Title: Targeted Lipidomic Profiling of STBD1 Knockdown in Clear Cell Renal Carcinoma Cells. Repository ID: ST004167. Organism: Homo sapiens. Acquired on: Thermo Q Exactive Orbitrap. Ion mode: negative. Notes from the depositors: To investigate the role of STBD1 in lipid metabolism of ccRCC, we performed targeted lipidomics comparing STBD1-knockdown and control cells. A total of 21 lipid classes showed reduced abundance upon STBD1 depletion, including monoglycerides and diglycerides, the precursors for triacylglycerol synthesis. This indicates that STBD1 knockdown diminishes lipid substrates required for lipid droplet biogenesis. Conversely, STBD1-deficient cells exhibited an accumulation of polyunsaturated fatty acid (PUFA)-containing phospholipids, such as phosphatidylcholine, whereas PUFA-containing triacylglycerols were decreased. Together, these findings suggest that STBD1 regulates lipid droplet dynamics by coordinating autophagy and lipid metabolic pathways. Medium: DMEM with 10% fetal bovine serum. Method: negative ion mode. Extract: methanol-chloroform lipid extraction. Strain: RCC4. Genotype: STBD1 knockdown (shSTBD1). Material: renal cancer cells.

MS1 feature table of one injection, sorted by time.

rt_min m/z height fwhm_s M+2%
19.41 711.777 1.3e4 22 -
19.44 505.138 2.0e4 65 -
19.44 311.169 1.2e4 14 -
19.46 454.135 3.5e4 90 -
19.49 550.780 4.5e4 200 -
19.49 590.678 1.5e4 108 -
19.52 220.101 1.8e4 63 -
19.52 588.681 1.7e4 131 -
19.52 207.066 1.5e4 58 -
19.52 216.780 1.4e4 33 -
19.52 254.001 1.3e4 115 -
19.54 520.693 1.3e4 24 -
19.57 303.852 2.5e4 147 -
19.62 643.789 1.7e4 103 -
19.62 698.780 1.6e4 49 -
19.62 352.909 1.6e4 76 -
19.62 551.813 1.5e4 11 -
19.67 290.856 2.8e4 177 -
19.67 812.701 1.5e4 55 -
19.67 452.706 1.3e4 16 -
19.67 756.740 1.2e4 16 -
19.70 272.231 1.6e4 288 -
19.73 555.806 1.4e4 52 -
19.73 625.729 1.4e4 30 -
19.73 402.779 1.3e4 96 -
19.75 606.742 2.4e4 51 -
19.75 382.284 1.3e4 19 -
19.75 309.172 1.3e4 36 -
19.75 249.789 1.2e4 69 -
19.78 356.846 4.5e4 206 -
19.78 666.697 2.2e4 142 -
19.81 422.837 5.3e4 200 -
19.81 645.786 1.9e4 84 -
19.81 608.193 1.6e4 39 -
19.83 439.827 2.0e4 137 -
19.86 313.881 3.9e4 149 -
19.86 358.843 1.8e4 73 -
19.88 610.735 2.8e4 50 -
19.88 203.844 1.3e4 24 -
19.91 492.821 6.5e4 200 -
19.91 303.145 1.4e4 68 -
19.91 898.749 1.3e4 36 -
19.94 305.849 2.3e4 155 -
19.94 210.842 1.8e4 51 -
19.94 373.836 1.6e4 131 -
19.94 489.754 1.5e4 52 -
19.96 482.792 4.8e4 200 -
19.96 557.741 1.3e4 50 -
20.02 560.809 5.9e4 200 -
20.02 655.815 2.0e4 46 -
20.02 529.869 1.8e4 69 -
20.02 284.174 1.5e4 51 -
20.04 620.764 2.6e4 117 -
20.04 497.785 1.6e4 35 -
20.04 499.783 1.6e4 163 -
20.04 497.139 1.4e4 157 -
20.07 228.903 5.4e4 219 -
20.07 752.744 2.5e4 32 -
20.07 506.131 2.1e4 96 -
20.07 431.857 1.2e4 30 -
20.09 577.799 2.0e4 52 -
20.09 253.145 1.2e4 14 -
20.12 364.878 8.8e4 219 -
20.12 251.787 2.4e4 62 -
20.12 744.713 2.2e4 28 -
20.12 674.728 2.2e4 93 -
20.15 626.799 5.2e4 125 -
20.15 538.754 2.6e4 152 -
20.15 451.853 2.4e4 46 -
20.15 668.694 1.5e4 122 -
20.15 713.773 1.5e4 54 -
20.15 511.884 1.2e4 63 -
20.17 546.182 5.8e4 48 -
20.17 585.831 2.9e4 92 -
20.17 532.719 1.8e4 161 -
20.17 258.774 1.7e4 73 -
20.17 255.124 1.5e4 96 -
20.17 317.965 1.4e4 19 -
20.20 229.920 1.3e5 103 -
20.20 221.889 1.1e5 103 -
20.20 434.862 7.6e4 217 -
20.20 209.833 6.6e4 103 -
20.20 618.767 4.9e4 198 -
20.20 754.741 2.6e4 41 -
20.20 552.777 2.5e4 137 -
20.20 711.776 1.8e4 13 -
20.20 820.733 1.7e4 41 -
20.20 590.678 1.7e4 30 -
20.20 474.310 1.6e4 19 -
20.20 309.207 1.5e4 92 -
20.20 487.819 1.5e4 24 -
20.20 329.234 1.4e4 47 -
20.20 216.780 1.3e4 17 -
20.23 432.865 1.1e5 217 -
20.23 215.868 8.6e4 111 -
20.23 504.135 7.2e4 101 -
20.23 490.824 7.1e4 201 -
20.23 518.143 6.7e4 120 -
20.23 520.140 6.2e4 134 -
20.23 366.875 5.5e4 219 -
20.23 517.843 3.7e4 51 -
20.23 509.811 2.5e4 107 -
20.23 216.934 2.4e4 126 -
20.23 507.814 2.1e4 28 -
20.23 216.879 1.8e4 55 -
20.23 377.273 1.8e4 14 -
20.23 635.757 1.7e4 54 -
20.23 746.711 1.5e4 54 -
20.23 710.760 1.5e4 8 -
20.25 298.888 9.6e4 219 -
20.25 424.834 6.1e4 214 -
20.25 490.112 5.4e4 122 -
20.25 536.153 5.1e4 87 -
20.25 548.783 4.4e4 184 -
20.25 480.795 4.2e4 181 -
20.25 381.868 3.4e4 43 -
20.25 315.878 3.2e4 62 -
20.25 333.136 2.7e4 19 -
20.25 351.135 2.7e4 165 -
20.25 562.805 2.6e4 57 -
20.25 386.932 2.4e4 24 -
20.25 220.871 2.4e4 66 -
20.25 241.144 2.3e4 327 -
20.25 499.364 2.2e4 35 -
20.25 664.700 1.8e4 9 -
20.25 516.190 1.6e4 90 -
20.25 734.684 1.6e4 25 -
20.25 300.885 1.6e4 84 -
20.25 303.145 1.5e4 21 -
20.25 443.912 1.4e4 25 -
20.25 272.231 1.3e4 11 -
20.28 500.853 1.3e5 217 -
20.28 323.909 5.0e4 155 -
20.28 694.786 4.4e4 79 -
20.28 459.884 4.4e4 32 -
20.28 540.751 3.7e4 141 -
20.28 472.764 3.3e4 157 -
20.28 484.789 2.6e4 193 -
20.28 503.141 2.5e4 57 -
20.28 344.820 2.3e4 19 -
20.28 584.814 2.2e4 35 -
20.28 487.322 2.2e4 85 -
20.28 398.958 2.1e4 44 -
20.28 441.824 2.1e4 93 -
20.28 538.150 1.9e4 22 -
20.28 548.179 1.8e4 9 -
20.28 224.880 1.7e4 55 -
20.28 221.879 1.6e4 38 -
20.30 223.886 3.7e4 100 -
20.30 764.771 3.5e4 48 -
20.30 608.739 3.5e4 171 -
20.30 414.805 3.3e4 168 -
20.30 420.897 3.1e4 17 -
20.30 449.856 3.0e4 103 -
20.30 257.939 2.9e4 46 -
20.30 387.239 2.8e4 41 -
20.30 456.132 2.7e4 92 -
20.30 218.874 2.5e4 35 -
20.30 494.818 2.4e4 76 -
20.30 388.929 2.3e4 28 -
20.30 446.095 2.3e4 32 -
20.30 519.146 2.2e4 49 -
20.30 474.761 2.2e4 145 -
20.30 822.729 2.1e4 28 -
20.30 281.212 1.9e4 14 -
20.30 325.202 1.6e4 22 -
20.30 347.849 1.5e4 27 -
20.30 271.155 1.4e4 13 -
20.30 279.164 1.4e4 93 -
20.30 239.092 1.2e4 11 -
20.33 219.891 1.3e5 77 -
20.33 296.890 1.2e5 262 -
20.33 231.917 9.4e4 98 -
20.33 544.185 7.7e4 52 -
20.33 558.812 6.8e4 203 -
20.33 217.865 6.1e4 77 -
20.33 534.156 5.3e4 62 -
20.33 482.166 5.0e4 88 -
20.33 418.041 4.5e4 96 -
20.33 696.784 4.4e4 74 -
20.33 429.860 3.8e4 112 -
20.33 686.755 3.8e4 95 -
20.33 420.038 2.8e4 65 -
20.33 226.963 2.6e4 34 -
20.33 547.185 2.5e4 18 -
20.33 600.707 2.3e4 39 -
20.33 678.723 2.2e4 49 -
20.33 789.792 1.8e4 44 -
20.33 248.848 1.8e4 13 -
20.33 272.096 1.8e4 103 -
20.33 652.801 1.7e4 38 -
20.33 491.115 1.7e4 21 -
20.33 567.770 1.5e4 176 -
20.33 214.145 1.5e4 134 -
20.33 623.793 1.3e4 17 -
20.36 248.987 8.2e4 30 -
20.36 638.825 7.7e4 40 -
20.36 346.882 4.0e4 146 -
20.36 280.827 3.7e4 133 -
20.36 256.777 3.6e4 166 -
20.36 684.757 3.3e4 82 -
20.36 676.726 3.1e4 155 -
20.36 688.751 3.0e4 14 -
20.36 484.163 2.9e4 51 -
20.36 438.064 2.5e4 21 -
20.36 233.914 2.4e4 65 -
20.36 404.776 2.4e4 88 -
20.36 340.940 2.2e4 18 -
20.36 575.802 2.2e4 46 -
20.36 416.802 2.1e4 84 -
20.36 200.940 2.1e4 49 -
20.36 721.805 2.1e4 55 -
20.36 328.169 2.0e4 32 -
20.36 241.108 2.0e4 35 -
20.36 384.897 2.0e4 18 -
20.36 483.824 1.9e4 24 -
20.36 219.863 1.9e4 11 -
20.36 415.837 1.8e4 54 -
20.36 436.896 1.8e4 10 -
20.36 257.212 1.6e4 19 -
20.36 248.844 1.6e4 19 -
20.36 556.871 1.5e4 44 -
20.36 410.868 1.4e4 104 -
20.36 206.082 1.3e4 16 -
20.38 249.970 8.5e4 26 -
20.38 502.138 8.3e4 173 -
20.38 297.869 8.1e4 13 -
20.38 299.866 7.3e4 13 -
20.38 357.878 4.7e4 10 -
20.38 222.878 4.4e4 49 -
20.38 616.770 3.9e4 90 -
20.38 396.961 3.2e4 48 -
20.38 436.067 3.2e4 43 -
20.38 220.877 2.7e4 35 -
20.38 239.129 2.1e4 15 -
20.38 516.827 2.1e4 25 -
20.38 225.113 2.0e4 174 -
20.38 597.856 1.9e4 19 -
20.38 529.868 1.5e4 10 -
20.38 313.202 1.4e4 38 -
20.41 261.893 7.5e4 13 -
20.41 307.898 5.7e4 8 -
20.41 263.890 5.2e4 8 -
20.41 208.065 5.0e4 13 -
20.41 255.822 4.1e4 10 -
20.41 497.847 3.2e4 30 -
20.41 255.160 2.8e4 291 -
20.41 587.827 2.7e4 29 -
20.41 219.878 2.4e4 30 -
20.41 461.882 2.0e4 65 -
20.41 504.883 2.0e4 13 -
20.41 630.792 1.9e4 33 -
20.41 359.875 1.7e4 30 -
20.41 488.884 1.6e4 85 -
20.41 723.801 1.2e4 10 -
20.44 367.907 1.1e5 15 -
20.44 502.850 8.1e4 217 -
20.44 219.845 6.8e4 8 -
20.44 628.796 6.3e4 106 -
20.44 299.919 6.1e4 16 -
20.44 425.865 4.7e4 19 -
20.44 309.895 4.5e4 8 -
20.44 527.872 4.5e4 85 -
20.44 201.940 4.2e4 15 -
20.44 221.842 3.4e4 8 -
20.44 202.939 3.3e4 79 -
20.44 271.921 3.1e4 8 -
20.44 254.780 3.1e4 117 -
20.44 390.870 2.7e4 15 -
20.44 229.108 2.3e4 10 -
20.44 356.911 2.1e4 29 -
20.44 249.101 1.9e4 24 -
20.44 832.758 1.8e4 49 -
20.44 219.087 1.6e4 76 -
20.44 427.862 1.5e4 13 -
20.47 568.840 1.3e5 122 -
20.47 636.828 9.5e4 51 -
20.47 435.894 9.1e4 11 -
20.47 376.903 8.9e4 38 -
20.47 704.815 8.5e4 27 -
20.47 570.837 7.9e4 60 -
20.47 248.984 7.3e4 32 -
20.47 401.926 6.0e4 30 -
20.47 706.812 5.4e4 21 -
20.47 204.940 5.2e4 130 -
20.47 469.913 5.2e4 23 -
20.47 762.773 5.0e4 32 -
20.47 241.946 3.6e4 62 -
20.47 663.846 3.5e4 30 -
20.47 265.951 3.0e4 27 -
20.47 526.855 2.9e4 18 -
20.47 554.213 2.1e4 16 -
20.47 308.909 1.6e4 92 -
20.49 918.807 1.5e5 13 -
20.49 239.949 1.2e5 52 -
20.49 711.838 1.2e5 10 -
20.49 439.889 1.1e5 13 -
20.49 643.851 9.9e4 8 -
20.49 507.876 9.6e4 10 -
20.49 772.802 9.2e4 7 -
20.49 537.901 9.0e4 16 -
20.49 225.897 8.6e4 13 -
20.49 503.882 6.7e4 16 -
20.49 840.790 6.3e4 7 -
20.49 333.938 6.3e4 27 -
20.49 673.875 6.2e4 13 -
20.49 264.030 5.7e4 200 -
20.49 842.788 5.2e4 10 -
20.49 639.856 5.1e4 10 -
20.49 908.777 4.9e4 7 -
20.49 774.800 4.8e4 8 -
20.49 594.843 4.7e4 11 -
20.49 571.869 4.6e4 18 -
20.49 512.167 3.4e4 38 -
20.49 707.844 3.3e4 16 -
20.49 498.914 2.5e4 35 -
20.49 227.894 2.4e4 21 -
20.49 453.941 2.4e4 30 -
20.49 206.942 2.3e4 35 -
20.49 385.952 1.5e4 15 -
20.52 850.819 1.5e5 13 -
20.52 206.972 1.5e5 16 -
20.52 468.897 1.5e5 13 -
20.52 1064.810 1.4e5 11 -
20.52 986.794 1.2e5 10 38
20.52 213.826 1.0e5 6 -
20.52 211.827 8.8e4 6 -
20.52 402.885 8.3e4 5 -
20.52 371.901 7.8e4 16 -
20.52 575.863 7.8e4 10 -
20.52 215.824 7.8e4 5 -
20.52 1080.784 7.0e4 6 -
20.52 798.807 6.3e4 6 -
20.52 400.909 6.1e4 11 -
20.52 847.812 5.9e4 11 -
20.52 741.861 5.8e4 10 -
20.52 662.830 5.4e4 7 -
20.52 605.889 5.4e4 15 -
20.52 221.024 5.1e4 13 -
20.52 730.818 5.0e4 8 -
20.52 224.790 4.9e4 5 -
20.52 920.806 4.5e4 10 -
20.52 247.983 3.9e4 16 -
20.52 1056.782 3.8e4 10 -
20.52 332.922 3.8e4 6 -
20.52 233.930 3.6e4 21 -
20.52 566.901 3.4e4 18 -
20.52 756.825 3.2e4 13 -
20.52 203.941 2.8e4 37 -
20.52 893.808 2.6e4 10 -
20.52 976.765 2.1e4 8 -
20.52 843.817 1.9e4 10 -
20.55 808.835 1.4e5 10 -
20.55 876.823 1.2e5 10 -
20.55 1132.799 1.0e5 10 -
20.55 944.811 9.1e4 8 -
20.55 1012.799 7.8e4 8 -
20.55 787.847 7.7e4 8 -
20.55 830.835 6.7e4 7 -
20.55 762.849 6.0e4 7 -
20.55 1054.781 5.9e4 11 -
20.55 966.810 4.3e4 8 -
20.55 965.805 3.4e4 10 -
20.55 685.865 3.2e4 10 -
20.55 939.799 3.1e4 13 -
20.55 1058.794 3.0e4 7 -
20.55 532.866 2.8e4 8 -
20.55 698.869 2.8e4 15 -
20.55 588.873 2.2e4 10 -
20.55 606.871 2.1e4 6 -
20.57 650.869 1.0e5 18 -
20.57 826.855 9.9e4 8 -
20.57 582.881 9.9e4 25 -
20.57 854.831 9.1e4 11 39
20.57 718.856 9.0e4 18 27
20.57 786.843 8.0e4 13 -
20.57 690.879 7.5e4 10 -
20.57 923.822 7.3e4 10 -
20.57 1200.786 7.1e4 10 -
20.57 821.841 6.2e4 13 -
20.57 1268.775 5.1e4 7 -
20.57 1030.818 4.8e4 10 -
20.57 902.831 4.5e4 8 -
20.57 753.853 4.4e4 11 -
20.57 990.805 4.2e4 10 -
20.57 702.877 3.6e4 11 -
20.57 957.815 3.4e4 10 -
20.57 634.889 3.4e4 18 -
20.57 983.787 3.4e4 10 -
20.57 919.809 3.3e4 11 -
20.57 970.818 3.3e4 13 -
20.57 770.865 2.6e4 15 -
20.57 871.812 2.2e4 11 -
20.57 824.813 2.1e4 18 -
20.60 758.867 1.2e5 6 -
20.60 894.843 1.2e5 8 -
20.60 922.818 6.2e4 11 -
20.60 962.830 6.1e4 10 -
20.60 834.843 5.2e4 8 -
20.60 863.824 4.1e4 8 -
